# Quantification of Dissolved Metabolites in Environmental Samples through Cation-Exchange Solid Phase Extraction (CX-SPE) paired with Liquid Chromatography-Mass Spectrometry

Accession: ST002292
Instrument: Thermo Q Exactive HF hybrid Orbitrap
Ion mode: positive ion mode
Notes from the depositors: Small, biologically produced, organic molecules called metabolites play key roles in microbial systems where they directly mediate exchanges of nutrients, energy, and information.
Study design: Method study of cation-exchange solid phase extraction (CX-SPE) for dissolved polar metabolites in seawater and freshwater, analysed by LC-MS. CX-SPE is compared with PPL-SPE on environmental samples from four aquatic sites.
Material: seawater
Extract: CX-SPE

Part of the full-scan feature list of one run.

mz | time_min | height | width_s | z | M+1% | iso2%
353.079 | 0.18 | 2.2e4 | 12 | - | - | -
126.078 | 0.20 | 3.9e4 | 28 | - | - | -
75.996 | 0.20 | 3.7e4 | 21 | - | - | -
236.081 | 0.21 | 2.8e4 | 5 | - | - | -
371.229 | 0.21 | 2.8e4 | 8 | - | - | -
398.125 | 0.23 | 8.2e4 | 12 | - | - | -
394.234 | 0.23 | 4.5e4 | 65 | - | - | -
373.995 | 0.23 | 3.1e4 | 10 | - | - | -
410.184 | 0.23 | 2.4e4 | 17 | - | - | -
314.179 | 0.23 | 2.3e4 | 11 | - | - | -
591.403 | 0.23 | 2.1e4 | 8 | - | - | -
412.390 | 0.24 | 3.4e4 | 81 | - | - | -
302.138 | 0.24 | 2.6e4 | 69 | - | - | -
590.064 | 0.24 | 2.2e4 | 10 | - | - | -
161.096 | 0.24 | 2.1e4 | 6 | - | - | -
136.971 | 0.26 | 7.8e4 | 30 | - | - | -
138.969 | 0.26 | 7.2e4 | 30 | - | - | -
282.030 | 0.26 | 6.6e4 | 80 | - | - | -
323.057 | 0.26 | 4.1e4 | 82 | - | - | -
449.338 | 0.26 | 4.0e4 | 21 | - | - | -
198.186 | 0.26 | 2.6e4 | 74 | - | - | -
140.143 | 0.26 | 2.3e4 | 31 | - | - | -
137.082 | 0.26 | 1.8e4 | 12 | - | - | -
89.108 | 0.27 | 8.9e4 | 63 | - | - | -
297.192 | 0.27 | 2.7e4 | 10 | - | - | -
108.056 | 0.27 | 2.2e4 | 15 | - | - | -
299.160 | 0.27 | 1.7e4 | 9 | - | - | -
294.952 | 0.29 | 5.4e4 | 88 | - | - | -
78.956 | 0.29 | 3.4e4 | 47 | - | - | -
120.081 | 0.29 | 2.9e4 | 33 | - | - | -
217.107 | 0.29 | 2.4e4 | 76 | - | - | -
252.025 | 0.29 | 2.3e4 | 34 | - | - | -
128.144 | 0.29 | 2.0e4 | 5 | - | - | -
189.114 | 0.31 | 3.3e4 | 103 | - | - | -
505.121 | 0.31 | 2.7e4 | 14 | - | - | -
239.149 | 0.31 | 2.1e4 | 38 | - | - | -
318.300 | 0.31 | 1.7e4 | 21 | - | - | -
294.134 | 0.31 | 1.5e4 | 8 | - | - | -
172.170 | 0.31 | 1.4e4 | 6 | - | - | -
108.081 | 0.32 | 4.9e4 | 28 | - | - | -
144.928 | 0.32 | 3.8e4 | 80 | - | - | -
135.102 | 0.32 | 3.8e4 | 57 | - | - | -
90.011 | 0.32 | 3.5e4 | 33 | - | - | -
192.138 | 0.32 | 2.6e4 | 63 | - | - | -
154.086 | 0.32 | 1.9e4 | 8 | - | - | -
255.207 | 0.32 | 1.8e4 | 27 | - | - | -
452.322 | 0.32 | 1.7e4 | 8 | - | - | -
210.185 | 0.32 | 1.6e4 | 8 | - | - | -
91.051 | 0.34 | 5.7e4 | 87 | - | - | -
101.060 | 0.34 | 2.6e4 | 9 | - | - | -
150.113 | 0.34 | 2.4e4 | 33 | - | - | -
106.066 | 0.34 | 2.3e4 | 15 | - | - | -
663.454 | 0.34 | 2.3e4 | 12 | - | - | -
175.098 | 0.34 | 2.3e4 | 52 | - | - | -
141.114 | 0.34 | 2.1e4 | 6 | - | - | -
208.170 | 0.35 | 2.1e4 | 22 | - | - | -
164.118 | 0.35 | 2.0e4 | 9 | - | - | -
166.975 | 0.40 | 8.1e4 | 82 | - | - | -
134.097 | 0.40 | 4.1e4 | 40 | - | - | -
288.207 | 0.40 | 2.2e4 | 7 | - | - | -
75.094 | 0.42 | 1.9e4 | 39 | - | - | -
124.112 | 0.42 | 1.7e4 | 6 | - | - | -
358.163 | 0.42 | 1.6e4 | 7 | - | - | -
114.055 | 0.42 | 1.5e4 | 6 | - | - | -
228.215 | 0.43 | 1.8e4 | 8 | - | - | -
94.053 | 0.43 | 1.6e4 | 5 | - | - | -
153.066 | 0.43 | 1.6e4 | 6 | - | - | -
88.059 | 0.45 | 1.5e4 | 9 | - | - | -
179.064 | 0.47 | 3.5e4 | 59 | - | - | -
161.096 | 0.47 | 2.1e4 | 12 | - | - | -
406.223 | 0.47 | 2.1e4 | 11 | - | - | -
182.190 | 0.47 | 2.0e4 | 35 | - | - | -
314.179 | 0.47 | 2.0e4 | 5 | - | - | -
227.183 | 0.47 | 1.9e4 | 9 | - | - | -
209.013 | 0.47 | 1.7e4 | 11 | - | - | -
217.089 | 0.47 | 1.5e4 | 7 | - | - | -
298.176 | 0.48 | 3.1e4 | 79 | - | - | -
154.086 | 0.48 | 1.8e4 | 7 | - | - | -
258.243 | 0.48 | 1.6e4 | 14 | - | - | -
180.113 | 0.50 | 2.6e4 | 60 | - | - | -
240.142 | 0.50 | 2.0e4 | 16 | - | - | -
163.087 | 0.50 | 1.5e4 | 7 | - | - | -
505.121 | 0.51 | 2.7e4 | 56 | - | - | -
421.233 | 0.51 | 2.3e4 | 8 | - | - | -
215.103 | 0.51 | 2.2e4 | 15 | - | - | -
100.040 | 0.51 | 2.0e4 | 11 | - | - | -
194.129 | 0.51 | 2.0e4 | 10 | - | - | -
82.946 | 0.51 | 1.8e4 | 12 | - | - | -
105.074 | 0.51 | 1.7e4 | 17 | - | - | -
132.056 | 0.51 | 1.4e4 | 9 | - | - | -
105.045 | 0.53 | 1.1e5 | 12 | - | - | -
371.092 | 0.53 | 3.5e4 | 77 | - | - | -
144.081 | 0.53 | 3.1e4 | 52 | - | - | -
249.124 | 0.53 | 3.1e4 | 83 | - | - | -
130.065 | 0.53 | 3.0e4 | 38 | - | - | -
227.362 | 0.53 | 2.2e4 | 7 | - | - | -
119.086 | 0.53 | 1.8e4 | 7 | - | - | -
474.145 | 0.54 | 2.2e4 | 10 | - | - | -
156.102 | 0.54 | 2.1e4 | 18 | - | - | -
370.234 | 0.54 | 1.6e4 | 10 | - | - | -
245.079 | 0.54 | 1.6e4 | 8 | - | - | -
388.197 | 0.54 | 1.5e4 | 7 | - | - | -
133.064 | 0.56 | 4.6e4 | 353 | - | - | -
329.280 | 0.56 | 3.8e4 | 97 | - | - | -
149.117 | 0.56 | 2.3e4 | 29 | - | - | -
445.383 | 0.58 | 4.2e4 | 83 | - | - | -
226.122 | 0.58 | 2.7e4 | 57 | - | - | -
198.149 | 0.58 | 2.5e4 | 64 | - | - | -
141.114 | 0.58 | 2.2e4 | 40 | - | - | -
288.144 | 0.58 | 2.0e4 | 17 | - | - | -
177.114 | 0.58 | 1.8e4 | 13 | - | - | -
315.301 | 0.59 | 2.8e4 | 77 | - | - | -
105.034 | 0.59 | 2.4e4 | 28 | - | - | -
130.061 | 0.59 | 2.3e4 | 27 | - | - | -
371.327 | 0.59 | 1.9e4 | 31 | - | - | -
246.134 | 0.59 | 1.7e4 | 9 | - | - | -
182.118 | 0.59 | 1.6e4 | 8 | - | - | -
76.076 | 0.59 | 1.6e4 | 11 | - | - | -
164.107 | 0.61 | 2.0e4 | 76 | - | - | -
131.082 | 0.61 | 1.4e4 | 7 | - | - | -
275.278 | 0.62 | 3.2e4 | 88 | - | - | -
228.215 | 0.62 | 1.7e4 | 8 | - | - | -
240.123 | 0.62 | 1.4e4 | 9 | - | - | -
137.082 | 0.64 | 1.9e4 | 13 | - | - | -
397.974 | 0.65 | 4.9e4 | 82 | - | - | -
227.352 | 0.65 | 2.4e4 | 9 | - | - | -
212.165 | 0.65 | 2.1e4 | 8 | - | - | -
121.076 | 0.65 | 1.9e4 | 9 | - | - | -
226.211 | 0.65 | 1.9e4 | 65 | - | - | -
422.202 | 0.65 | 1.8e4 | 8 | - | - | -
329.171 | 0.65 | 1.7e4 | 7 | - | - | -
89.060 | 0.65 | 1.5e4 | 5 | - | - | -
120.056 | 0.65 | 1.5e4 | 7 | - | - | -
256.059 | 0.67 | 7.4e4 | 72 | - | - | -
229.118 | 0.67 | 3.6e4 | 83 | - | - | -
331.202 | 0.67 | 3.4e4 | 33 | - | - | -
93.034 | 0.67 | 2.7e4 | 71 | - | - | -
406.057 | 0.67 | 2.5e4 | 47 | - | - | -
88.022 | 0.67 | 1.9e4 | 7 | - | - | -
61.062 | 0.67 | 1.8e4 | 34 | - | - | -
225.123 | 0.67 | 1.8e4 | 12 | - | - | -
107.086 | 0.67 | 1.7e4 | 8 | - | - | -
340.123 | 0.68 | 2.9e4 | 8 | - | - | -
358.162 | 0.68 | 2.0e4 | 18 | - | - | -
89.035 | 0.68 | 1.8e4 | 12 | - | - | -
354.337 | 0.68 | 1.7e4 | 13 | - | - | -
416.021 | 0.70 | 2.0e4 | 15 | - | - | -
261.160 | 0.70 | 1.9e4 | 52 | - | - | -
127.050 | 0.70 | 1.6e4 | 13 | - | - | -
105.045 | 0.72 | 1.1e5 | 8 | - | - | -
240.142 | 0.72 | 1.8e4 | 11 | - | - | -
101.060 | 0.72 | 1.8e4 | 10 | - | - | -
82.946 | 0.72 | 1.7e4 | 22 | - | - | -
314.179 | 0.73 | 2.4e4 | 19 | - | - | -
372.961 | 0.73 | 2.3e4 | 76 | - | - | -
96.058 | 0.73 | 2.2e4 | 79 | - | - | -
421.049 | 0.73 | 1.8e4 | 8 | - | - | -
484.058 | 0.75 | 3.2e4 | 88 | - | - | -
131.163 | 0.75 | 3.0e4 | 94 | - | - | -
154.086 | 0.75 | 2.0e4 | 51 | - | - | -
256.264 | 0.75 | 2.0e4 | 13 | - | - | -
111.081 | 0.75 | 1.5e4 | 12 | - | - | -
167.082 | 0.75 | 1.4e4 | 6 | - | - | -
399.972 | 0.76 | 2.8e4 | 74 | - | - | -
110.080 | 0.76 | 2.1e4 | 27 | - | - | -
242.285 | 0.76 | 2.1e4 | 7 | - | - | -
108.045 | 0.76 | 1.9e4 | 32 | - | - | -
76.076 | 0.76 | 1.5e4 | 6 | - | - | -
94.053 | 0.76 | 1.5e4 | 9 | - | - | -
128.071 | 0.78 | 1.9e4 | 15 | - | - | -
663.453 | 0.78 | 1.9e4 | 6 | - | - | -
504.124 | 0.78 | 1.7e4 | 8 | - | - | -
111.067 | 0.79 | 9.7e4 | 158 | - | - | -
178.986 | 0.79 | 2.2e4 | 53 | - | - | -
67.030 | 0.79 | 2.1e4 | 47 | - | - | -
215.103 | 0.79 | 2.0e4 | 25 | - | - | -
452.322 | 0.79 | 1.9e4 | 34 | - | - | -
280.170 | 0.79 | 1.6e4 | 10 | - | - | -
132.056 | 0.79 | 1.6e4 | 20 | - | - | -
61.068 | 0.79 | 1.4e4 | 6 | - | - | -
126.086 | 0.81 | 3.4e4 | 80 | - | - | -
145.076 | 0.81 | 3.2e4 | 77 | - | - | -
106.066 | 0.81 | 2.0e4 | 7 | - | - | -
392.191 | 0.81 | 1.8e4 | 19 | - | - | -
120.056 | 0.81 | 1.8e4 | 4 | - | - | -
105.070 | 0.81 | 1.5e4 | 9 | - | - | -
302.306 | 0.83 | 3.6e4 | 96 | - | - | -
371.229 | 0.83 | 2.3e4 | 49 | - | - | -
108.056 | 0.83 | 2.3e4 | 51 | - | - | -
314.018 | 0.83 | 2.1e4 | 61 | - | - | -
220.170 | 0.83 | 2.1e4 | 14 | - | - | -
149.117 | 0.83 | 2.0e4 | 14 | - | - | -
136.112 | 0.83 | 2.0e4 | 8 | - | - | -
191.129 | 0.83 | 2.0e4 | 14 | - | - | -
156.138 | 0.83 | 1.6e4 | 9 | - | - | -
329.171 | 0.83 | 1.6e4 | 7 | - | - | -
105.045 | 0.84 | 1.1e5 | 5 | - | - | -
474.145 | 0.84 | 3.2e4 | 43 | - | - | -
411.261 | 0.84 | 2.6e4 | 78 | - | - | -
370.187 | 0.84 | 1.7e4 | 5 | - | - | -
439.211 | 0.84 | 1.6e4 | 8 | - | - | -
215.088 | 0.84 | 1.6e4 | 8 | - | - | -
227.340 | 0.86 | 1.9e4 | 8 | - | - | -
164.118 | 0.86 | 1.7e4 | 15 | - | - | -
89.060 | 0.86 | 1.7e4 | 21 | - | - | -
403.234 | 0.87 | 2.5e4 | 66 | - | - | -
406.204 | 0.87 | 2.0e4 | 22 | - | - | -
717.128 | 0.87 | 1.7e4 | 14 | - | - | -
258.243 | 0.87 | 1.7e4 | 13 | - | - | -
233.112 | 0.87 | 1.6e4 | 7 | - | - | -
126.078 | 0.89 | 3.3e4 | 34 | - | - | -
218.211 | 0.89 | 2.4e4 | 49 | - | - | -
416.215 | 0.89 | 2.1e4 | 25 | - | - | -
245.096 | 0.89 | 1.9e4 | 44 | - | - | -
152.107 | 0.89 | 1.5e4 | 10 | - | - | -
446.168 | 0.90 | 8.4e4 | 103 | - | - | -
112.062 | 0.90 | 2.7e4 | 42 | - | - | -
210.185 | 0.90 | 2.1e4 | 31 | - | - | -
141.066 | 0.90 | 2.0e4 | 16 | - | - | -
194.129 | 0.90 | 1.9e4 | 12 | - | - | -
60.082 | 0.90 | 1.9e4 | 8 | - | - | -
246.134 | 0.90 | 1.8e4 | 6 | - | - | -
158.118 | 0.90 | 1.8e4 | 26 | - | - | -
164.093 | 0.90 | 1.7e4 | 24 | - | - | -
211.170 | 0.90 | 1.5e4 | 8 | - | - | -
190.098 | 0.90 | 1.5e4 | 7 | - | - | -
416.021 | 0.90 | 1.5e4 | 5 | - | - | -
308.197 | 0.92 | 2.3e4 | 25 | - | - | -
179.036 | 0.92 | 1.9e4 | 7 | - | - | -
398.994 | 0.92 | 1.9e4 | 44 | - | - | -
150.128 | 0.92 | 1.7e4 | 10 | - | - | -
119.090 | 0.92 | 1.6e4 | 11 | - | - | -
121.076 | 0.95 | 2.1e4 | 17 | - | - | -
240.233 | 0.95 | 1.6e4 | 16 | - | - | -
590.064 | 0.97 | 3.2e4 | 54 | - | - | -
255.207 | 0.97 | 1.7e4 | 4 | - | - | -
286.202 | 0.97 | 1.7e4 | 8 | - | - | -
475.297 | 0.98 | 2.8e4 | 93 | - | - | -
613.246 | 0.98 | 2.8e4 | 80 | - | - | -
234.185 | 0.98 | 2.2e4 | 41 | - | - | -
251.985 | 0.98 | 1.8e4 | 16 | - | - | -
185.129 | 0.98 | 1.7e4 | 15 | - | - | -
88.022 | 0.98 | 1.6e4 | 13 | - | - | -
216.067 | 0.98 | 1.5e4 | 9 | - | - | -
302.223 | 0.98 | 1.4e4 | 9 | - | - | -
211.294 | 1.00 | 2.7e4 | 59 | - | - | -
170.129 | 1.00 | 1.8e4 | 14 | - | - | -
155.107 | 1.00 | 1.5e4 | 8 | - | - | -
407.050 | 1.01 | 3.2e4 | 96 | - | - | -
370.186 | 1.01 | 2.0e4 | 7 | - | - | -
410.184 | 1.01 | 1.9e4 | 26 | - | - | -
335.978 | 1.01 | 1.5e4 | 20 | - | - | -
406.204 | 1.01 | 1.5e4 | 6 | - | - | -
251.055 | 1.03 | 2.7e4 | 79 | - | - | -
182.190 | 1.03 | 2.0e4 | 36 | - | - | -
149.014 | 1.03 | 1.7e4 | 6 | - | - | -
216.124 | 1.03 | 1.6e4 | 6 | - | - | -
244.264 | 1.05 | 2.7e4 | 48 | - | - | -
181.097 | 1.05 | 2.7e4 | 76 | - | - | -
141.102 | 1.05 | 2.2e4 | 28 | - | - | -
239.149 | 1.05 | 2.2e4 | 39 | - | - | -
657.256 | 1.05 | 2.1e4 | 8 | - | - | -
228.215 | 1.05 | 1.8e4 | 13 | - | - | -
209.013 | 1.05 | 1.6e4 | 16 | - | - | -
165.139 | 1.05 | 1.6e4 | 6 | - | - | -
312.276 | 1.06 | 4.7e4 | 82 | - | - | -
447.160 | 1.06 | 4.1e4 | 60 | - | - | -
195.113 | 1.06 | 3.1e4 | 24 | - | - | -
227.329 | 1.06 | 2.3e4 | 6 | - | - | -
352.321 | 1.06 | 1.7e4 | 9 | - | - | -
292.036 | 1.08 | 1.1e5 | 99 | - | - | -
281.150 | 1.08 | 2.2e4 | 18 | - | - | -
150.113 | 1.08 | 2.0e4 | 34 | - | - | -
493.327 | 1.08 | 1.9e4 | 10 | - | - | -
230.118 | 1.08 | 1.5e4 | 10 | - | - | -
461.139 | 1.09 | 3.3e4 | 74 | - | - | -
132.056 | 1.09 | 1.9e4 | 6 | - | - | -
273.147 | 1.09 | 1.6e4 | 8 | - | - | -
104.037 | 1.11 | 7.7e4 | 580 | - | - | -
289.249 | 1.11 | 1.9e4 | 14 | - | - | -
416.021 | 1.11 | 1.7e4 | 15 | - | - | -
358.234 | 1.11 | 1.7e4 | 27 | - | - | -
280.170 | 1.11 | 1.7e4 | 11 | - | - | -
316.321 | 1.11 | 1.4e4 | 7 | - | - | -
82.049 | 1.11 | 1.4e4 | 22 | - | - | -
156.102 | 1.12 | 2.1e4 | 26 | - | - | -
163.087 | 1.12 | 1.8e4 | 14 | - | - | -
297.192 | 1.12 | 1.5e4 | 10 | - | - | -
370.963 | 1.14 | 5.4e4 | 72 | - | - | -
212.901 | 1.14 | 2.3e4 | 33 | - | - | -
61.062 | 1.14 | 1.8e4 | 27 | - | - | -
308.197 | 1.14 | 1.8e4 | 16 | - | - | -
475.143 | 1.14 | 1.8e4 | 7 | - | - | -
369.135 | 1.14 | 1.6e4 | 7 | - | - | -
105.045 | 1.16 | 1.1e5 | 7 | - | - | -
420.121 | 1.16 | 9.4e4 | 69 | - | - | -
355.935 | 1.16 | 4.2e4 | 74 | - | - | -
252.049 | 1.16 | 3.2e4 | 76 | - | - | -
532.439 | 1.16 | 2.3e4 | 16 | - | - | -
439.211 | 1.16 | 2.3e4 | 6 | - | - | -
422.203 | 1.16 | 2.1e4 | 26 | - | - | -
398.265 | 1.16 | 2.1e4 | 28 | - | - | -
242.285 | 1.16 | 1.8e4 | 12 | - | - | -
153.066 | 1.16 | 1.4e4 | 5 | - | - | -
353.936 | 1.17 | 8.7e4 | 78 | - | - | -
467.147 | 1.17 | 3.9e4 | 72 | - | - | -
366.211 | 1.17 | 2.4e4 | 62 | - | - | -
175.098 | 1.17 | 2.3e4 | 19 | - | - | -
524.216 | 1.17 | 2.0e4 | 4 | - | - | -
240.142 | 1.17 | 2.0e4 | 8 | - | - | -
255.207 | 1.17 | 2.0e4 | 24 | - | - | -
258.243 | 1.17 | 1.9e4 | 14 | - | - | -
246.134 | 1.17 | 1.9e4 | 20 | - | - | -
137.082 | 1.17 | 1.7e4 | 21 | - | - | -
331.186 | 1.17 | 1.6e4 | 8 | - | - | -
94.053 | 1.17 | 1.5e4 | 9 | - | - | -
288.144 | 1.19 | 2.3e4 | 32 | - | - | -
354.337 | 1.19 | 2.1e4 | 6 | - | - | -
67.030 | 1.19 | 1.9e4 | 18 | - | - | -
251.223 | 1.19 | 1.9e4 | 10 | - | - | -
126.078 | 1.20 | 2.7e4 | 11 | - | - | -
105.034 | 1.20 | 1.7e4 | 19 | - | - | -
371.327 | 1.22 | 1.6e4 | 13 | - | - | -
397.398 | 1.22 | 1.6e4 | 11 | - | - | -
194.129 | 1.23 | 2.4e4 | 22 | - | - | -
227.184 | 1.23 | 2.3e4 | 29 | - | - | -
370.234 | 1.23 | 1.7e4 | 23 | - | - | -
194.998 | 1.23 | 1.4e4 | 10 | - | - | -
236.082 | 1.25 | 3.0e4 | 81 | - | - | -
695.146 | 1.25 | 1.8e4 | 8 | - | - | -
177.114 | 1.25 | 1.8e4 | 22 | - | - | -
111.081 | 1.25 | 1.6e4 | 6 | - | - | -
216.067 | 1.25 | 1.5e4 | 7 | - | - | -
226.108 | 1.26 | 2.6e4 | 21 | - | - | -
452.322 | 1.26 | 2.3e4 | 5 | - | - | -
371.229 | 1.26 | 2.0e4 | 6 | - | - | -
105.074 | 1.26 | 1.9e4 | 19 | - | - | -
100.051 | 1.26 | 1.6e4 | 20 | - | - | -
297.192 | 1.26 | 1.6e4 | 8 | - | - | -
257.152 | 1.28 | 1.0e5 | 28 | - | - | -
413.988 | 1.28 | 9.0e4 | 79 | - | - | -
503.124 | 1.28 | 5.9e4 | 101 | - | - | -
458.025 | 1.28 | 4.2e4 | 55 | - | - | -
410.184 | 1.28 | 2.1e4 | 15 | - | - | -
314.180 | 1.28 | 2.1e4 | 24 | - | - | -
406.057 | 1.28 | 2.1e4 | 27 | - | - | -
212.164 | 1.28 | 2.0e4 | 17 | - | - | -
166.086 | 1.28 | 2.0e4 | 10 | - | - | -
286.201 | 1.28 | 1.9e4 | 10 | - | - | -
128.071 | 1.28 | 1.9e4 | 30 | - | - | -
245.113 | 1.28 | 1.8e4 | 7 | - | - | -
251.985 | 1.28 | 1.7e4 | 6 | - | - | -
82.066 | 1.28 | 1.5e4 | 6 | - | - | -
383.134 | 1.30 | 2.2e4 | 8 | - | - | -
121.076 | 1.30 | 2.2e4 | 16 | - | - | -
145.986 | 1.30 | 2.0e4 | 40 | - | - | -
141.114 | 1.30 | 1.6e4 | 8 | - | - | -
245.079 | 1.31 | 2.2e4 | 35 | - | - | -
198.112 | 1.31 | 2.0e4 | 24 | - | - | -
256.264 | 1.31 | 2.0e4 | 24 | - | - | -
227.317 | 1.31 | 1.9e4 | 6 | - | - | -
127.050 | 1.31 | 1.9e4 | 34 | - | - | -
143.118 | 1.31 | 1.8e4 | 8 | - | - | -
283.166 | 1.31 | 1.7e4 | 15 | - | - | -
170.129 | 1.31 | 1.7e4 | 13 | - | - | -
153.066 | 1.31 | 1.6e4 | 8 | - | - | -
230.118 | 1.31 | 1.5e4 | 8 | - | - | -
105.045 | 1.33 | 1.1e5 | 8 | - | - | -
540.535 | 1.33 | 2.8e4 | 77 | - | - | -
207.124 | 1.33 | 2.7e4 | 82 | - | - | -
512.504 | 1.33 | 2.5e4 | 76 | - | - | -
110.080 | 1.33 | 2.0e4 | 11 | - | - | -
145.097 | 1.33 | 1.9e4 | 13 | - | - | -
120.056 | 1.33 | 1.9e4 | 21 | - | - | -
158.081 | 1.33 | 1.7e4 | 18 | - | - | -
431.014 | 1.34 | 8.6e4 | 78 | - | - | -
550.709 | 1.34 | 2.6e4 | 25 | - | - | -
225.123 | 1.34 | 2.1e4 | 7 | - | - | -
141.066 | 1.34 | 2.0e4 | 24 | - | - | -
149.060 | 1.34 | 1.8e4 | 9 | - | - | -
416.374 | 1.34 | 1.8e4 | 8 | - | - | -
354.337 | 1.34 | 1.6e4 | 9 | - | - | -
261.121 | 1.34 | 1.5e4 | 8 | - | - | -
456.027 | 1.36 | 8.5e4 | 67 | - | - | -
708.512 | 1.36 | 3.6e4 | 15 | - | - | -
702.214 | 1.36 | 3.5e4 | 6 | - | - | -
209.129 | 1.36 | 2.2e4 | 60 | - | - | -
406.204 | 1.36 | 2.1e4 | 7 | - | - | -
240.142 | 1.36 | 1.4e4 | 9 | - | - | -
162.009 | 1.38 | 9.4e4 | 84 | - | - | -
680.481 | 1.38 | 5.4e4 | 9 | 1 | 64 | -
663.454 | 1.38 | 4.8e4 | 10 | - | - | -
164.007 | 1.38 | 4.5e4 | 83 | - | - | -
628.195 | 1.38 | 4.3e4 | 6 | - | - | -
554.176 | 1.38 | 4.3e4 | 7 | 1 | 54 | -
536.165 | 1.38 | 4.0e4 | 10 | 1 | 47 | -
610.185 | 1.38 | 3.1e4 | 8 | - | - | -
611.185 | 1.38 | 2.9e4 | 5 | - | - | -
179.118 | 1.38 | 2.5e4 | 87 | - | - | -
480.158 | 1.38 | 2.5e4 | 4 | - | - | -
